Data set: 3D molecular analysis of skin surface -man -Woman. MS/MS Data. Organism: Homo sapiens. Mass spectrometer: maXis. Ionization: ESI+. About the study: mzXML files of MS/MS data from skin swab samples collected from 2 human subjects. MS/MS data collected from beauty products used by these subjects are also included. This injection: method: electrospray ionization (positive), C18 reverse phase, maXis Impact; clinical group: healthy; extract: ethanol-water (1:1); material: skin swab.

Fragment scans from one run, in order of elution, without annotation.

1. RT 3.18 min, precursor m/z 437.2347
151.0069	25
190.0598	21
247.0913	20
340.7398	26
417.9166	23
424.2102	32
425.9789	21
431.7328	35
434.7737	26
437.2351	100

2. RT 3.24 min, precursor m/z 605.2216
309.1306	24
346.1662	23
365.1402	51
377.0316	27
419.1796	24
425.0312	29
526.2073	25
579.6438	28
603.2028	40
605.2211	100

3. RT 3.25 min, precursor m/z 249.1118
108.9554	11
153.0931	10
177.0987	11
189.0898	12
212.1201	10
213.1093	17
227.1736	11
234.1166	11
247.0924	11
249.1123	100

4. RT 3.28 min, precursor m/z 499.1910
151.0336	24
166.0767	20
181.0631	24
266.0862	18
320.1015	20
325.0956	17
371.8965	21
402.0744	18
443.2176	18
499.1903	100

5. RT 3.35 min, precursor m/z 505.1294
177.0511	20
319.1664	20
337.1272	20
475.1372	21
487.2527	23
494.1660	25
502.5815	20
503.1765	21
503.2912	28
505.1306	100

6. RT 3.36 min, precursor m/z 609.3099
123.1539	9
155.0696	9
268.1622	10
327.2180	9
365.1704	10
366.1355	8
420.0028	10
560.7144	9
576.1697	9
609.3054	100

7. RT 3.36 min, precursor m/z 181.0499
97.9663	21
106.0765	13
123.0060	21
141.9650	27
142.0432	9
144.1241	21
152.1907	32
176.0382	22
179.1059	21
181.0520	100

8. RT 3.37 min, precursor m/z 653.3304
92.0194	36
166.9914	34
325.1132	40
332.2226	48
369.1848	37
369.2226	33
441.1929	34
516.1516	36
651.8279	36
653.3309	100

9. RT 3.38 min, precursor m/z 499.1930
182.0490	33
267.1562	37
337.0835	31
343.0976	35
418.1329	36
422.2372	35
432.0933	35
468.1352	32
492.4687	47
499.1888	100

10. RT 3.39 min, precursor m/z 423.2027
105.0704	44
167.0680	73
205.1006	48
236.1098	48
251.1346	44
326.0518	43
341.1445	42
390.2271	43
405.1844	100
423.2012	49

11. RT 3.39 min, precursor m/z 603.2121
183.0709	58
307.1391	50
337.1062	47
365.1503	50
413.2997	52
557.2983	53
596.5853	58
600.2820	73
600.3275	65
603.2086	100

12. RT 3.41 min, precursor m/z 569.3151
97.0643	34
306.0971	35
307.1556	48
339.1660	36
341.1483	33
455.0972	34
502.1091	34
517.5458	35
567.3635	45
569.3125	100

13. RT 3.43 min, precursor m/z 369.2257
165.0731	37
173.0564	44
175.7954	45
191.1399	45
199.0234	38
292.0678	36
366.6575	40
367.1748	58
367.2120	58
369.2265	100

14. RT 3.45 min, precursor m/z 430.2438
102.0564	15
159.0615	13
216.1165	26
219.1313	16
239.0607	14
285.1361	14
329.0049	16
381.2670	14
427.2080	17
430.2419	100

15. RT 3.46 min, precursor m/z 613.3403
267.1636	22
276.1012	25
309.1796	23
324.1959	25
351.1605	32
386.0974	26
401.6799	29
416.8390	32
459.1091	27
613.3339	100

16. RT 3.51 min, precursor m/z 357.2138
163.0768	42
227.1809	54
245.1919	30
250.1517	55
250.2300	31
263.1566	28
272.1007	29
349.1868	62
355.1755	41
357.2139	100

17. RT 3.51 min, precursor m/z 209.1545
119.0494	100
125.0897	74
133.0986	86
137.0914	79
142.0812	65
142.1832	71
150.0693	64
157.1036	67
181.0459	70
192.1400	73

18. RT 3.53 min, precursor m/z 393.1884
84.1149	19
133.0986	17
149.0276	19
199.0598	18
246.1412	20
249.7201	19
315.0442	20
350.8810	21
391.1682	22
393.1833	100

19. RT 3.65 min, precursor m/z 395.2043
174.0948	27
191.1069	28
261.2681	34
265.0846	28
274.1403	29
280.1674	28
286.8127	33
393.1888	48
393.2462	26
395.1989	100

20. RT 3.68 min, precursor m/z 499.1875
151.0405	31
174.0316	22
185.0823	22
257.1502	29
293.1537	25
304.2122	25
313.1007	24
456.2310	23
497.2789	23
499.1914	100

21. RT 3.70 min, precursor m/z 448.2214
235.1317	23
247.1444	27
266.0638	29
287.0887	24
297.1371	25
309.1090	33
336.1372	28
421.1535	25
437.7350	34
448.2223	100

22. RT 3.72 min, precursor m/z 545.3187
181.0499	84
239.1456	64
263.1533	69
307.1511	68
441.5146	66
534.8113	66
542.2924	100
542.4469	80
543.1564	66
543.7457	78

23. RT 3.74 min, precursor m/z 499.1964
147.0707	59
151.0377	73
181.1235	65
185.0838	84
233.0793	85
239.1377	76
295.0789	79
463.2554	62
469.3068	67
497.1754	100

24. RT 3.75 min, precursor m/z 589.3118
296.1672	11
351.1737	11
365.1449	31
519.9840	13
534.4617	10
553.9011	16
578.8336	18
586.8206	11
587.3445	10
589.3126	100

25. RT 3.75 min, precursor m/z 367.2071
181.0459	15
248.7461	14
272.0678	14
286.1118	15
305.1815	15
313.2170	17
330.1325	14
365.1364	100
365.1947	14
367.2049	78

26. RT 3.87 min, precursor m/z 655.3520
249.1430	54
337.1121	52
380.7851	52
563.2994	55
568.9301	64
609.1582	55
652.8636	70
653.3233	92
653.3741	100
653.6017	55

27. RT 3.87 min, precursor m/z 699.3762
167.0632	28
181.0498	31
572.1343	30
610.2197	27
611.1494	32
676.2550	23
696.2186	30
696.9011	58
697.3759	40
699.3777	100

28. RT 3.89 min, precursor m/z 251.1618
161.1229	11
169.0086	12
197.0485	15
204.0753	11
211.0621	12
211.0893	15
231.0689	15
243.9600	12
249.1421	45
251.1612	100

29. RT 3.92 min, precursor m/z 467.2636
143.0911	42
248.8904	47
322.1635	47
327.1735	40
351.3134	40
371.2371	37
429.2261	53
452.3068	40
465.2463	100
467.2656	74

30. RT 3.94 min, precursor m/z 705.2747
181.0498	100
241.0837	25
281.1340	24
286.1621	30
325.1011	28
343.0984	63
365.1392	28
365.2179	26
379.1661	24
648.1230	24

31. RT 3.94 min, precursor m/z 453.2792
253.0429	24
265.1426	22
289.1868	23
291.2110	22
296.0403	22
367.1222	22
418.0956	24
451.2091	26
451.2702	96
453.2825	100

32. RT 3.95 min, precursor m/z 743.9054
175.0702	80
379.1325	72
403.1812	77
552.0661	77
664.9368	88
741.2143	78
741.3810	73
741.5358	92
741.8068	83
743.9059	100

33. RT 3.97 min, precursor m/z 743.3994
220.0870	47
320.1305	46
399.1130	50
403.1573	48
429.1067	50
593.1816	57
705.4714	49
739.7863	49
740.9260	100
741.2079	50

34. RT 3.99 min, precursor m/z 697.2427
178.0588	43
357.1385	42
359.0481	44
369.2763	47
414.6638	54
455.0285	44
537.1151	54
560.5490	45
695.2225	68
697.2445	100

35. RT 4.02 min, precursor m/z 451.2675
153.0045	30
225.1055	29
231.0631	29
233.1189	32
250.1041	31
320.2590	38
381.2013	35
449.2181	32
449.2564	48
451.2691	100

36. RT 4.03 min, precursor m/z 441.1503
184.0794	28
249.1432	28
280.1606	26
283.1535	26
343.4200	35
400.1062	30
403.2495	33
424.1327	33
439.2591	48
441.1534	100

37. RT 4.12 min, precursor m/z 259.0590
143.9949	69
174.1550	69
175.1467	79
186.1617	85
215.1981	56
219.1225	90
229.0434	58
236.1217	81
243.0160	84
257.2477	100

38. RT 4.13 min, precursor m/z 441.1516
162.0744	9
234.1227	8
280.0905	9
291.0312	8
330.0891	9
384.6558	9
385.7809	10
422.1346	8
439.2605	11
441.1538	100

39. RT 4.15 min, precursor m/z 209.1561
87.8762	84
106.0765	96
141.9815	100
149.0594	82
151.1440	86
154.0871	98
163.1112	84
191.1480	80
193.1510	84
207.1807	92

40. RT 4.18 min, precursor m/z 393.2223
249.0255	26
260.0275	24
311.1631	22
335.1761	25
357.1047	23
362.1511	28
371.1030	25
374.1112	29
391.2086	100
393.2247	35

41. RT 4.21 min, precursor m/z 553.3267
236.0453	46
349.2090	47
367.1529	48
417.1440	60
446.6779	50
525.1571	58
550.2393	52
551.2083	61
551.3088	80
553.3263	100

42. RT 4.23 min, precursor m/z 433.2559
143.1092	90
162.9421	79
171.1033	78
241.0313	93
297.7586	88
299.0685	86
366.0630	79
380.6572	100
386.1132	79
431.2253	88

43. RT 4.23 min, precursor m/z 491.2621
104.0892	95
125.1008	82
149.0955	89
189.0871	91
237.0769	88
239.1316	79
369.1234	82
415.2518	100
488.2197	93
491.2642	82

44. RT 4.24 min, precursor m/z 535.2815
122.0387	72
161.0599	81
209.1132	77
235.1227	95
332.8249	77
348.0941	73
404.2011	77
505.2262	88
515.3061	100
518.3241	77

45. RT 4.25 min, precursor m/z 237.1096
133.0915	33
135.0782	26
163.0791	32
191.0707	26
195.1003	43
220.1428	35
221.1519	26
234.8295	23
235.0896	43
237.1078	100

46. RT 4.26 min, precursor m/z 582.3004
113.0526	58
175.0701	61
359.1457	100
373.0797	60
380.1714	62
466.2583	63
525.6673	63
536.2753	71
579.3529	70
582.2950	78

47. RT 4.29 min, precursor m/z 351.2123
143.0077	3
162.9445	3
188.9774	3
299.1612	3
305.0978	3
315.0934	3
344.8336	3
349.1628	3
349.1952	11
351.2141	100

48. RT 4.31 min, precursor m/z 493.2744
165.0882	39
232.1047	37
305.1708	40
451.3927	36
457.2457	88
475.2059	43
475.2393	51
475.2707	57
491.2633	46
493.2743	100

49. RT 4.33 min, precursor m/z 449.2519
163.1147	25
178.8376	25
207.0658	24
215.0898	25
237.0520	25
323.1821	29
385.4167	27
409.1374	26
447.2413	60
449.2575	100

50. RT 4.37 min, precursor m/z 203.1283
111.0805	24
139.0728	27
157.1210	21
178.1331	31
184.1671	43
185.1147	100
186.1182	23
187.1025	20
193.1067	24
203.1278	24

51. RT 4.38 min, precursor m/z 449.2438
141.0911	88
251.1615	96
267.1590	57
316.1614	52
329.2360	55
351.6567	57
363.1099	63
365.1989	54
447.2358	100
447.2650	62

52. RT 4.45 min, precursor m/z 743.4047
125.0608	46
129.0541	51
205.0758	47
228.0716	46
235.0679	46
324.1246	52
328.9476	63
349.1981	46
383.2811	100
401.2921	90

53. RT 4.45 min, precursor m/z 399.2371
151.0707	21
167.0712	21
209.1174	24
209.1479	24
211.1312	31
301.2239	21
312.1437	22
363.2773	25
381.1649	21
399.2343	100

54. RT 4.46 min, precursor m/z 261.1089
110.0717	4
130.0893	5
167.9056	4
182.9172	4
197.0989	4
215.0579	4
221.0654	5
242.0055	4
246.1286	4
261.1097	100

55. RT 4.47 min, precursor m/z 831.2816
125.0629	40
206.1391	45
207.0717	39
231.0659	40
370.2177	41
415.1300	40
569.0869	48
660.6786	37
686.1929	43
831.2784	100

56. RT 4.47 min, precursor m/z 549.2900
277.0376	71
305.2231	85
316.1721	81
331.1131	72
337.1634	71
375.2477	88
467.1488	100
513.1313	81
529.2562	87
547.2768	76

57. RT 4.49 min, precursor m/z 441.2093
189.0870	9
234.1043	10
247.8584	10
306.0965	10
372.1004	11
419.2155	11
423.2449	11
424.4890	11
432.6638	9
441.2083	100

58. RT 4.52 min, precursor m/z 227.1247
108.0908	13
122.9507	13
126.9643	13
137.0704	17
153.0882	14
167.0711	11
167.1354	11
209.1564	12
211.1270	11
227.1257	100

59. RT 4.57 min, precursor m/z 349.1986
164.0236	18
178.0932	20
180.8315	24
211.1413	20
233.1460	18
237.1105	19
294.2212	21
333.1697	23
347.1858	34
349.1985	100

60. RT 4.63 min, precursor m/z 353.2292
121.0994	5
145.1028	5
172.1044	6
184.0711	6
205.1258	5
256.0851	5
277.2263	5
315.2242	5
351.2087	16
353.2325	100
